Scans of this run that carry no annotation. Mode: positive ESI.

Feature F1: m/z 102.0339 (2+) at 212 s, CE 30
strong (>30%): 79.018
medium (5-30%): 56.965 58.505 67.510 70.013 88.023 90.526
weak (<5%): 49.499 59.061 60.044 61.008 76.515 79.520 81.521 85.029 88.525 99.531

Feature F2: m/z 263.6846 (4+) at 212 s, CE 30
strong (>30%): 123.117 143.095 193.139 202.108 302.197
medium (5-30%): 114.566 124.120 143.596 145.050 156.102 162.077 164.609 184.134 193.640 203.111 227.139 234.179 243.147 245.149 284.184 293.190 303.200 324.218 345.238
weak (<5%): 123.079 128.107 184.171 190.125 234.681 250.849 316.432 346.244 385.271 408.276 445.258 743.055

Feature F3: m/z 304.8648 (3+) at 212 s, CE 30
strong (>30%): 102.092 123.117 143.094 193.139 202.108 246.134 302.197
medium (5-30%): 253.882

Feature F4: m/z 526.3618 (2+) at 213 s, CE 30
strong (>30%): 123.117 184.170 202.108 284.186 334.728 375.768 376.269 385.271 476.318 485.286 526.362 585.375 868.553 869.559
medium (5-30%): 128.107 166.160 234.178 245.150 284.684 285.183 302.197 325.723 326.224 335.230 347.737 367.259 426.275 456.303 467.347 476.819 486.291 567.364 568.365 586.380 668.447 768.461

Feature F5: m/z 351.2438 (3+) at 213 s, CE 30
strong (>30%): 123.117 193.139 202.108 284.684 302.197 334.728
medium (5-30%): 124.120 128.107 140.642 143.094 145.050 162.076 173.123 184.133 184.170 193.641 203.112 206.147 225.147 234.178 245.151 264.671 284.187 285.186 303.202 324.219 335.230 345.239 384.744 385.267 434.776 485.284 585.376 586.378 628.416 656.226

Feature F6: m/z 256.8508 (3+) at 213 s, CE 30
strong (>30%): 102.092 123.117 193.139 202.108
medium (5-30%): 81.070 83.139 302.198 590.309 658.938

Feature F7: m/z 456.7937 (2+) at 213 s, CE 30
strong (>30%): 102.091 123.117
medium (5-30%): 103.792 104.132 139.951 145.050 152.332 184.170 202.108 212.107 234.180 346.155 389.196 729.419

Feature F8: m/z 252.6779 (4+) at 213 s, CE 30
strong (>30%): 123.117 143.094 171.126 193.139 202.108 258.171
medium (5-30%): 114.566 124.120 140.144 142.597 143.596 145.050 162.076 171.627 184.134 193.087 193.641 203.111 212.164 227.140 245.150 259.174 284.188 301.212 302.196 324.217 345.240
weak (<5%): 164.610 212.666 228.123 240.160 271.177 293.193 303.201 341.245 402.214

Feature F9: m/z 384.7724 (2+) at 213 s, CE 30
strong (>30%): 102.091 202.108
medium (5-30%): 81.070 93.237 123.117 125.708 216.211 460.232 585.374

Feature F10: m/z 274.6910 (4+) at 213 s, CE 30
strong (>30%): 123.117 143.094 202.108 215.153 302.196
medium (5-30%): 127.811 132.506 285.641 296.532 615.214

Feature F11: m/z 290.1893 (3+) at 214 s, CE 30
strong (>30%): 106.064 123.117 202.108
medium (5-30%): 91.735 245.806 325.221 331.874

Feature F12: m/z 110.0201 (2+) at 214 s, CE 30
strong (>30%): 77.999 87.004 89.507 98.512
medium (5-30%): 87.505 88.004 99.512 110.020 113.964 131.974 154.990
weak (<5%): 66.491 68.993 77.001 78.500 86.007 86.506 88.509 90.008 90.507 96.009 97.010 97.515 98.014 99.013 107.020 115.964 118.528 133.975

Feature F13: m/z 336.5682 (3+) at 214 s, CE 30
strong (>30%): 123.117 171.126 193.139 202.108 258.172
medium (5-30%): 140.144 143.095 145.050 171.628 184.134 184.170 212.165 245.150 274.633 284.188 284.685 302.197 303.205 312.716 313.217 324.217 334.730 341.246 385.272 485.289 541.347 585.376 911.821

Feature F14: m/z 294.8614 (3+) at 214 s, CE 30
strong (>30%): 123.117 143.094 202.108 216.123 250.155 302.197
medium (5-30%): 99.044 102.091 114.565 115.039 124.120 143.596 145.049 156.102 159.065 162.077 184.134 190.125 203.111 227.139 243.147 245.150 250.657 284.186 324.218 416.231 459.272
weak (<5%): 123.079 140.144 155.605 176.092 184.636 217.127 234.178 285.186 341.244

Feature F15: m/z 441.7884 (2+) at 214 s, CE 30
strong (>30%): 123.117 184.134 202.108 216.123 284.684 285.185 334.728 585.373
medium (5-30%): 115.039 124.485 126.870 143.095 159.066 184.169 217.128 234.179 234.683 245.151 250.155 264.667 284.187 291.194 302.195 324.218 327.229 335.230 367.260 371.730 391.744 392.244 441.789 485.286 528.328 586.375
weak (<5%): 285.053 628.421

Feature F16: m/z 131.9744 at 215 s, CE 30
strong (>30%): 86.097
medium (5-30%): 89.940 107.951
weak (<5%): 44.050 69.070 88.005 90.001 113.964 125.961

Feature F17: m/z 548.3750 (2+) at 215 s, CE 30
strong (>30%): 123.118 146.118 184.170 202.108 267.341 356.740 357.242 357.556 397.782 398.283 629.406 912.590 913.617

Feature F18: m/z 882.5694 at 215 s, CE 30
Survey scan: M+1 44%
strong (>30%): 123.116 166.159 184.170 216.123 285.182 298.203 499.300
medium (5-30%): 96.937 202.108 217.127 245.149 302.199 324.217 367.261 385.271 467.351 581.380 582.379 668.449 719.411 782.478 783.487 882.570
weak (<5%): 112.105 313.238

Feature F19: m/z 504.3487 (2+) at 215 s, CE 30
strong (>30%): 123.117 140.144 199.426 202.108 284.185 285.188 334.729 341.244 485.289 504.350 585.374
medium (5-30%): 202.082 423.314 446.286 512.288 530.994 824.519

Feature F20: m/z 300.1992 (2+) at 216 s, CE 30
strong (>30%): 123.117 143.094 193.139 202.109 245.150
medium (5-30%): 85.065 242.771

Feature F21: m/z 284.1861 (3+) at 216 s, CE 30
strong (>30%): 123.117 143.094 202.108
medium (5-30%): 114.565 124.121 143.596 145.050 156.103 162.077 184.133 184.637 190.125 203.112 227.139 228.124 243.147 245.151 284.187 324.216 402.215 445.251
weak (<5%): 92.881 95.086 102.092 106.561 110.666 143.160 156.606 163.866 254.907

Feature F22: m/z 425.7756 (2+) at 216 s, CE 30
strong (>30%): 123.117 184.133 202.108 284.684 425.777
medium (5-30%): 143.094 245.151 265.839 284.187 285.185 285.685 297.693 327.228 367.260 384.736 385.238 485.286 528.330 567.367 728.445
weak (<5%): 119.134 159.132 264.668 438.269 812.628

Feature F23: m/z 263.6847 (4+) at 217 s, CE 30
strong (>30%): 123.117 143.095 193.139 202.108 302.197
medium (5-30%): 114.565 124.121 143.596 145.050 156.102 162.076 164.610 169.098 184.134 193.641 203.112 227.139 228.124 234.178 243.147 245.150 284.186 293.191 303.200 324.218 345.239 346.239
weak (<5%): 128.108 165.110 184.170 202.132 206.147 223.488 234.679 258.172 402.213

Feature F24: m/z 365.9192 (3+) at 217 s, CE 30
strong (>30%): 123.117 193.139 202.108 215.153 246.134
medium (5-30%): 146.119 181.357 184.215 193.640 230.943 263.051 284.186 370.030 558.569 574.479 833.399 1087.613 1091.730

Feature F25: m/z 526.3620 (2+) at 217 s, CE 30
strong (>30%): 123.117 184.170 202.108 284.186 285.183 334.729 375.767 376.269 385.272 476.318 485.287 526.362 567.365 585.375 868.554 869.558
medium (5-30%): 128.107 166.160 245.151 284.684 302.196 324.219 325.722 335.230 376.772 402.213 426.271 456.300 467.348 476.820 486.289 568.368 586.379 668.448 768.462 870.562

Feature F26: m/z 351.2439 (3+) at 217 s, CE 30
strong (>30%): 123.117 193.139 202.108 284.186 302.197
medium (5-30%): 124.121 143.094 145.050 184.134 184.170 193.641 203.112 206.146 234.177 234.681 245.150 284.685 285.186 303.200 317.882 324.217 327.229 334.728 335.229 345.240 385.269 434.781 435.282 485.287 585.374 586.372 628.412 685.395
weak (<5%): 128.108 155.938 281.179

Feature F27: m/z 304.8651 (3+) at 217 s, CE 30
strong (>30%): 102.092 123.117 193.138
medium (5-30%): 103.095 135.109 145.050 164.610 202.108 253.880 302.197 324.220 346.153 379.316 381.481 415.148 441.415 656.366 843.900 908.265
weak (<5%): 265.161

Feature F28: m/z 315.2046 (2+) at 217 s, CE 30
strong (>30%): 102.091
medium (5-30%): 81.070 123.117 193.139 446.238 447.237
weak (<5%): 67.539 103.095 111.093 140.954 143.095 239.986 269.388 279.154 284.623 302.192 440.964

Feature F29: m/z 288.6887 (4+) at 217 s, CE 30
strong (>30%): 123.117 134.439 143.094 202.109 1143.602
medium (5-30%): 145.050 179.910 184.032 1074.609

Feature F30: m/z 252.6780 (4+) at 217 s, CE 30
strong (>30%): 123.117 143.094 171.126 193.138 202.108 258.171
medium (5-30%): 124.120 140.144 142.596 143.596 145.050 162.077 171.628 184.134 193.086 193.640 203.111 212.165 227.140 228.124 245.149 259.174 271.178 284.188 301.213 302.195 324.218 345.237
weak (<5%): 114.566 155.975 202.083 234.178 243.148 258.139 284.903 303.201

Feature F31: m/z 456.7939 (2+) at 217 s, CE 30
strong (>30%): 102.092
medium (5-30%): 103.095 123.117 202.108 306.200 346.151 385.273 664.064 729.428 853.704

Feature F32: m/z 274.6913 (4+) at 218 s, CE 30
strong (>30%): 123.117 143.094 193.139 202.108 302.197
medium (5-30%): 114.566 121.029 124.121 143.596 145.050 146.118 158.118 162.076 164.610 165.108 165.610 184.134 193.641 203.111 215.152 215.654 227.139 245.150 246.134 284.187 324.218 345.240 346.224 389.268
weak (<5%): 128.107 144.102 206.104 206.146 214.146 234.178 347.226

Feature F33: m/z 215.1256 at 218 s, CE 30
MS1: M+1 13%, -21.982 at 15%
strong (>30%): 215.126
medium (5-30%): 109.196 169.382 170.592

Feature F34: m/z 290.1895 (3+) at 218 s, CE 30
strong (>30%): 102.092 123.117 202.108 346.150
medium (5-30%): 125.656 145.051 148.932 171.126 193.139 243.747 356.395

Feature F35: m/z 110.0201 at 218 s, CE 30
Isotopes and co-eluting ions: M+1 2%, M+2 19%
strong (>30%): 77.999 87.004
medium (5-30%): 42.034 88.004 110.020
weak (<5%): 59.049 68.993 77.001 86.007 90.008 96.009 97.010 98.014 99.013 107.020

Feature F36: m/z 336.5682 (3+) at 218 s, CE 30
strong (>30%): 123.117 171.126 202.108 258.171
medium (5-30%): 110.166 140.144 145.050 171.628 184.133 203.111 212.165 302.197 312.717 313.219 324.217 836.239

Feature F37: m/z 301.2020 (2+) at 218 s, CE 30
strong (>30%): 102.091 123.117 193.139 202.108 216.123
medium (5-30%): 81.070 84.081 99.044 103.095 115.039 124.120 159.065 193.640 203.111 217.128 303.201 324.218 416.229
weak (<5%): 67.054 95.086 128.107 140.145 145.050 160.069 164.610 176.092 206.146 228.124 242.140 284.186 325.221 345.239 346.241 417.234 424.306 441.335

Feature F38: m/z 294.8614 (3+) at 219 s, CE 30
strong (>30%): 102.092 123.117 143.094 193.139 202.108 216.123 302.197
medium (5-30%): 95.086 114.565 124.120 143.596 145.050 159.065 164.609 184.134 193.641 203.111 217.127 227.141 228.123 243.147 245.150 250.155 284.186 303.199 324.218 345.239 416.229 459.271
weak (<5%): 99.045 103.095 115.040 156.103 162.077 176.093 346.243

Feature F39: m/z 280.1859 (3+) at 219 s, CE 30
strong (>30%): 123.117 140.144 143.094 171.126 202.108 216.123 258.170
medium (5-30%): 95.086 115.040 123.142 124.121 142.597 143.596 145.050 149.023 159.066 171.628 184.133 203.111 212.165 227.139 240.159 245.150 250.155 259.174 301.214 324.219 416.229
weak (<5%): 114.565 138.047 217.127 228.122 283.487 475.625

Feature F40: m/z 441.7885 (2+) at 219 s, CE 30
strong (>30%): 102.092 123.117 202.108 216.123
medium (5-30%): 159.065 234.178 284.186 285.185 334.729 335.230 385.271 485.286 486.286 585.376 586.380 699.407 700.410
weak (<5%): 103.095 115.040 124.121 128.107 166.160 184.134 184.170 193.139 217.127 234.681 284.685 291.197 298.202 302.197 324.219 402.213 441.788 499.305 628.418

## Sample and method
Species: Staphylococcus xylosus
Acquired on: Thermo Orbitrap Exploris 120
Sample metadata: group: psychrophile; strain: isolate E63; material: sterilized milk culture; method: positive ion mode; treatment: psychrophilic isolate inoculated, 6.5 C for 10 days; chromatography: Reversed phase; ACQUITY UPLC HSS T3 (150 x 2.1mm,1.8um)
Project: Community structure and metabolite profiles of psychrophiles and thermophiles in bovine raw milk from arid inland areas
